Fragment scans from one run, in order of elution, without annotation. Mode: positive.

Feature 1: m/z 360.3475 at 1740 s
* 83.113 [23]
* 97.093 [93]
* 99.099 [35]
* 113.119 [22]
* 115.071 [568]
* 123.136 [30]
* 127.118 [31]
* 137.149 [23]
* 191.117 [82]
* 192.125 [45]
* 235.268 [21]
* 263.131 [106]
* 304.178 [44]
* 305.157 [999]
* 306.066 [37]
* 307.210 [138]
* 319.229 [77]
* 325.298 [34]
* 342.300 [210]
* 343.358 [187]

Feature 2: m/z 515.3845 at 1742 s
* 309.206 [80]
* 311.029 [49]
* 327.218 [84]
* 329.221 [72]
* 343.313 [80]
* 349.341 [46]
* 365.127 [71]
* 385.331 [65]
* 389.254 [92]
* 398.438 [43]
* 399.423 [41]
* 403.474 [110]
* 409.104 [46]
* 415.291 [50]
* 427.368 [50]
* 431.413 [43]
* 438.472 [81]
* 439.380 [47]
* 441.436 [98]
* 442.680 [47]
* 451.461 [58]
* 455.269 [183]
* 457.385 [100]
* 459.361 [681]
* 469.373 [74]
* 470.293 [45]
* 471.209 [87]
* 473.434 [273]
* 478.867 [65]
* 480.136 [115]
* 481.525 [50]
* 483.303 [83]
* 487.508 [56]
* 496.378 [101]
* 497.509 [999]
* 498.457 [359]

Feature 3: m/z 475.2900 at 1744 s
* 417.331 [118]
* 418.283 [763]
* 419.261 [999]
* 457.481 [80]
* 458.374 [427]

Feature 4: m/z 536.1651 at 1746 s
* 147.065 [22]
* 149.045 [487]
* 167.055 [160]
* 221.084 [100]
* 223.063 [96]
* 225.042 [31]
* 239.094 [62]
* 281.051 [568]
* 299.061 [999]
* 326.965 [40]
* 341.017 [68]
* 344.976 [197]
* 355.069 [24]
* 359.028 [158]
* 415.036 [445]
* 503.107 [28]

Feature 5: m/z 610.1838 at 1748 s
* 149.045 [159]
* 167.055 [47]
* 221.084 [242]
* 225.042 [25]
* 239.095 [164]
* 266.998 [30]
* 281.051 [126]
* 285.009 [277]
* 289.178 [23]
* 299.062 [208]
* 306.181 [143]
* 307.189 [178]
* 344.976 [51]
* 355.070 [999]
* 400.985 [113]
* 415.036 [98]
* 418.995 [76]
* 489.055 [22]
* 508.352 [43]
* 525.388 [37]
* 526.363 [154]
* 592.409 [81]

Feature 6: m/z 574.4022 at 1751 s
* 281.327 [54]
* 287.169 [56]
* 309.240 [193]
* 363.147 [115]
* 391.356 [72]
* 419.441 [54]
* 426.457 [69]
* 443.298 [65]
* 455.183 [62]
* 461.424 [123]
* 462.441 [86]
* 473.365 [391]
* 482.302 [61]
* 486.541 [64]
* 487.587 [60]
* 489.256 [161]
* 497.421 [66]
* 500.531 [68]
* 501.574 [76]
* 503.603 [73]
* 511.539 [69]
* 513.425 [107]
* 514.309 [96]
* 515.420 [568]
* 516.501 [280]
* 517.397 [123]
* 530.356 [141]
* 531.410 [85]
* 538.707 [145]
* 539.569 [369]
* 542.622 [180]
* 544.523 [76]
* 555.618 [199]
* 556.540 [999]
* 557.510 [732]
* 566.143 [74]

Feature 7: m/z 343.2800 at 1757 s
* 109.101 [35]
* 123.042 [37]
* 123.117 [36]
* 135.080 [59]
* 149.059 [93]
* 161.098 [25]
* 175.110 [35]
* 179.181 [22]
* 183.063 [26]
* 189.127 [28]
* 203.141 [33]
* 217.124 [39]
* 217.158 [50]
* 240.231 [42]
* 255.121 [42]
* 256.712 [20]
* 259.170 [25]
* 273.185 [22]
* 282.316 [114]
* 283.318 [666]
* 287.198 [26]
* 299.313 [39]
* 301.329 [35]
* 324.324 [52]
* 325.203 [26]
* 325.253 [33]
* 325.329 [999]
* 326.984 [62]

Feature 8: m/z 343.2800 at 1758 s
* 101.062 [46]
* 119.041 [188]
* 123.105 [20]
* 189.183 [25]
* 191.140 [30]
* 203.258 [31]
* 211.150 [20]
* 217.190 [68]
* 231.124 [461]
* 237.212 [29]
* 240.280 [26]
* 241.145 [28]
* 243.213 [38]
* 245.274 [26]
* 255.053 [68]
* 259.228 [47]
* 269.304 [33]
* 273.300 [31]
* 283.323 [85]
* 287.227 [61]
* 297.284 [31]
* 298.248 [23]
* 299.342 [41]
* 301.317 [42]
* 311.302 [34]
* 325.322 [999]

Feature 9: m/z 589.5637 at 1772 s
* 306.301 [999]
* 311.332 [305]
* 349.385 [58]
* 361.421 [63]
* 397.383 [56]
* 401.303 [65]
* 411.287 [53]
* 429.473 [66]
* 431.282 [57]
* 456.898 [67]
* 458.369 [83]
* 477.555 [107]
* 485.518 [58]
* 487.492 [61]
* 489.542 [75]
* 490.815 [88]
* 500.555 [58]
* 501.560 [172]
* 502.529 [486]
* 503.435 [66]
* 507.413 [82]
* 513.473 [65]
* 515.440 [116]
* 529.427 [164]
* 530.395 [68]
* 531.521 [285]
* 532.777 [77]
* 534.128 [108]
* 543.563 [165]
* 545.600 [94]
* 553.620 [178]
* 557.642 [61]
* 558.636 [64]
* 571.580 [969]
* 572.573 [168]
* 573.560 [103]

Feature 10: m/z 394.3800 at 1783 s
* 109.149 [35]
* 123.118 [26]
* 142.145 [32]
* 151.167 [69]
* 152.053 [58]
* 165.173 [25]
* 191.218 [28]
* 193.222 [41]
* 218.175 [32]
* 248.218 [28]
* 266.240 [35]
* 267.252 [40]
* 268.300 [25]
* 281.248 [25]
* 282.269 [32]
* 283.287 [37]
* 292.342 [40]
* 306.373 [42]
* 307.229 [26]
* 309.181 [34]
* 320.397 [27]
* 321.375 [29]
* 334.389 [53]
* 335.348 [65]
* 336.418 [134]
* 337.324 [26]
* 348.401 [62]
* 350.394 [33]
* 352.397 [51]
* 358.410 [72]
* 359.294 [53]
* 362.442 [78]
* 366.308 [49]
* 376.383 [999]
* 377.320 [478]
* 378.955 [28]

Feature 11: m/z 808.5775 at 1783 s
* 111.044 [22]
* 184.073 [168]
* 199.169 [999]
* 227.200 [989]

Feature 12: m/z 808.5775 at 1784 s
* 183.969 [52]
* 199.133 [672]
* 227.163 [999]
* 459.326 [45]
* 487.486 [51]
* 503.492 [21]
* 531.391 [26]
* 623.620 [47]
* 721.536 [57]
* 749.632 [133]
* 790.660 [64]
* 791.620 [604]

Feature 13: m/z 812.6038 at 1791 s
* 95.086 [31]
* 120.966 [89]
* 184.073 [69]
* 199.169 [969]
* 207.998 [268]
* 227.200 [999]
* 605.550 [40]

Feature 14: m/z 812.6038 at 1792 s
* 199.159 [647]
* 207.988 [273]
* 227.149 [999]
* 227.816 [67]
* 243.277 [22]
* 271.312 [30]
* 331.290 [34]
* 359.295 [63]
* 605.678 [305]
* 627.630 [711]
* 645.669 [32]
* 714.776 [131]
* 725.669 [323]
* 753.657 [24]
* 794.760 [80]
* 795.666 [145]

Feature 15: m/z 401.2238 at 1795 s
* 311.381 [115]
* 345.240 [999]
* 346.316 [31]
* 383.436 [153]
* 384.345 [25]

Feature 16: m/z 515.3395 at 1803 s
* 347.141 [45]
* 385.193 [36]
* 403.203 [181]
* 441.255 [338]
* 459.265 [999]
* 497.319 [31]

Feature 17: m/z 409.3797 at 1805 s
* 123.057 [68]
* 155.117 [999]
* 297.240 [50]
* 335.417 [24]
* 337.397 [566]
* 349.364 [37]
* 351.349 [28]
* 353.336 [100]
* 363.409 [37]
* 373.371 [34]
* 377.445 [254]
* 391.423 [413]
* 392.429 [31]

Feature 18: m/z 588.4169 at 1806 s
* 132.025 [854]
* 165.211 [64]
* 257.276 [44]
* 344.357 [46]
* 388.466 [45]
* 393.248 [73]
* 397.334 [67]
* 412.804 [55]
* 428.127 [47]
* 433.445 [102]
* 443.315 [73]
* 457.287 [49]
* 458.536 [130]
* 469.655 [53]
* 476.557 [51]
* 486.690 [61]
* 488.132 [64]
* 490.497 [67]
* 494.398 [51]
* 511.398 [45]
* 512.535 [71]
* 514.464 [50]
* 515.568 [79]
* 526.561 [55]
* 528.250 [107]
* 529.452 [51]
* 530.546 [126]
* 535.654 [68]
* 544.471 [104]
* 546.596 [58]
* 552.615 [114]
* 553.454 [166]
* 556.413 [60]
* 570.425 [999]
* 571.495 [392]
* 572.583 [116]

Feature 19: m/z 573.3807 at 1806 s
* 98.952 [113]
* 106.890 [128]
* 109.101 [202]
* 123.041 [208]
* 168.885 [130]
* 202.122 [508]
* 203.126 [352]
* 204.101 [999]
* 205.105 [710]
* 220.132 [293]
* 221.137 [542]
* 419.351 [195]
* 429.724 [132]
* 429.819 [118]
* 461.347 [883]
* 483.712 [121]
* 499.220 [142]
* 509.382 [124]
* 545.853 [156]
* 557.900 [148]

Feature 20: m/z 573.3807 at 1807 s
* 202.115 [307]
* 203.115 [349]
* 204.166 [86]
* 220.180 [79]
* 309.368 [66]
* 356.299 [51]
* 367.265 [110]
* 384.424 [50]
* 385.297 [70]
* 411.387 [52]
* 419.458 [109]
* 427.286 [62]
* 441.487 [121]
* 442.507 [60]
* 443.530 [65]
* 445.658 [58]
* 461.470 [369]
* 469.484 [56]
* 485.478 [112]
* 496.896 [60]
* 497.558 [85]
* 499.606 [72]
* 500.555 [60]
* 511.453 [101]
* 513.256 [234]
* 514.286 [81]
* 515.563 [315]
* 517.234 [76]
* 527.634 [60]
* 529.474 [66]
* 538.389 [72]
* 541.581 [81]
* 554.552 [171]
* 555.538 [999]
* 556.489 [186]
* 564.220 [78]

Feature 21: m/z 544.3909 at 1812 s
* 223.138 [43]
* 235.118 [42]
* 253.298 [41]
* 299.159 [47]
* 309.367 [45]
* 355.307 [77]
* 374.444 [61]
* 381.296 [93]
* 383.451 [166]
* 397.127 [49]
* 400.399 [40]
* 415.451 [45]
* 428.190 [53]
* 432.507 [56]
* 449.747 [50]
* 457.338 [999]
* 458.313 [61]
* 459.319 [160]
* 470.516 [125]
* 481.436 [81]
* 483.425 [73]
* 484.377 [225]
* 485.470 [143]
* 486.453 [185]
* 487.357 [80]
* 488.379 [167]
* 497.443 [59]
* 498.479 [139]
* 500.734 [87]
* 508.423 [100]
* 509.450 [212]
* 512.256 [135]
* 525.527 [304]
* 526.505 [851]
* 527.344 [611]
* 535.201 [56]

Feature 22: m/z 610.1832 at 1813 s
* 149.045 [162]
* 167.055 [56]
* 221.084 [245]
* 225.043 [24]
* 239.095 [164]
* 266.999 [33]
* 281.051 [122]
* 285.010 [267]
* 299.062 [214]
* 311.294 [135]
* 344.977 [48]
* 355.070 [999]
* 373.081 [21]
* 400.985 [106]
* 415.036 [100]
* 418.995 [74]
* 489.055 [22]

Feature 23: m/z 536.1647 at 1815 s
* 147.065 [28]
* 149.045 [579]
* 167.055 [195]
* 221.084 [107]
* 223.063 [84]
* 225.043 [74]
* 239.094 [72]
* 281.051 [524]
* 299.062 [999]
* 326.965 [68]
* 341.017 [57]
* 344.976 [318]
* 355.069 [27]
* 359.028 [133]
* 415.036 [181]

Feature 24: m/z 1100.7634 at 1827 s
* 227.115 [999]
* 255.213 [33]
* 271.153 [62]
* 315.295 [26]
* 359.348 [89]
* 403.386 [30]
* 469.418 [20]
* 487.372 [38]
* 513.344 [20]
* 531.479 [41]
* 601.493 [25]
* 619.503 [36]
* 645.428 [21]
* 751.574 [26]
* 857.605 [69]
* 901.631 [35]
* 1083.188 [101]
* 1083.854 [351]

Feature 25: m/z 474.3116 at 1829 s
* 95.085 [32]
* 109.101 [49]
* 123.080 [26]
* 123.117 [24]
* 151.148 [53]
* 167.144 [21]
* 195.138 [518]
* 306.125 [117]
* 325.310 [999]
* 361.156 [73]
* 362.188 [924]
* 417.253 [55]
* 418.216 [207]
* 418.257 [207]

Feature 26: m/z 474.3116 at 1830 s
* 325.327 [231]
* 331.251 [20]
* 362.263 [53]
* 401.319 [20]
* 417.358 [54]
* 418.280 [686]
* 456.519 [92]
* 457.367 [999]
* 458.091 [31]

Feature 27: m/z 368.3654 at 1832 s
* 151.170 [21]
* 214.260 [23]
* 284.339 [127]
* 294.329 [45]
* 295.367 [309]
* 309.326 [78]
* 326.357 [171]
* 327.211 [73]
* 332.359 [72]
* 333.334 [24]
* 337.347 [26]
* 350.393 [999]
* 351.363 [171]

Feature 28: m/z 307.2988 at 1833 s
* 95.128 [33]
* 97.084 [42]
* 109.122 [41]
* 111.135 [41]
* 123.078 [86]
* 135.181 [26]
* 137.109 [46]
* 149.196 [30]
* 153.199 [40]
* 163.120 [69]
* 177.170 [54]
* 181.194 [37]
* 195.221 [22]
* 209.232 [23]
* 223.228 [30]
* 233.245 [39]
* 237.230 [32]
* 249.284 [26]
* 251.188 [38]
* 265.248 [29]
* 289.326 [999]
* 290.347 [38]

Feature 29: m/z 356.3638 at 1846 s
* 95.085 [37]
* 97.101 [44]
* 100.076 [67]
* 109.101 [22]
* 111.117 [23]
* 267.999 [26]
* 268.300 [30]
* 282.316 [70]
* 285.009 [81]
* 286.009 [181]
* 287.007 [41]
* 295.299 [774]
* 296.331 [105]
* 310.310 [31]
* 310.348 [40]
* 312.329 [21]
* 326.338 [22]
* 338.342 [999]

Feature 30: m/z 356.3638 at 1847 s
* 267.256 [41]
* 268.068 [41]
* 295.262 [283]
* 296.323 [27]
* 300.288 [23]
* 310.336 [99]
* 311.370 [34]
* 328.376 [23]
* 338.343 [999]
* 339.254 [145]

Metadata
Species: Homo sapiens
Instrument: LTQ Orbitrap Velos
Time: 12 h
Material: primary lung fibroblasts
Method: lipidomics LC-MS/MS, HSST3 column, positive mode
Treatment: icMERS-CoV infection
Dataset: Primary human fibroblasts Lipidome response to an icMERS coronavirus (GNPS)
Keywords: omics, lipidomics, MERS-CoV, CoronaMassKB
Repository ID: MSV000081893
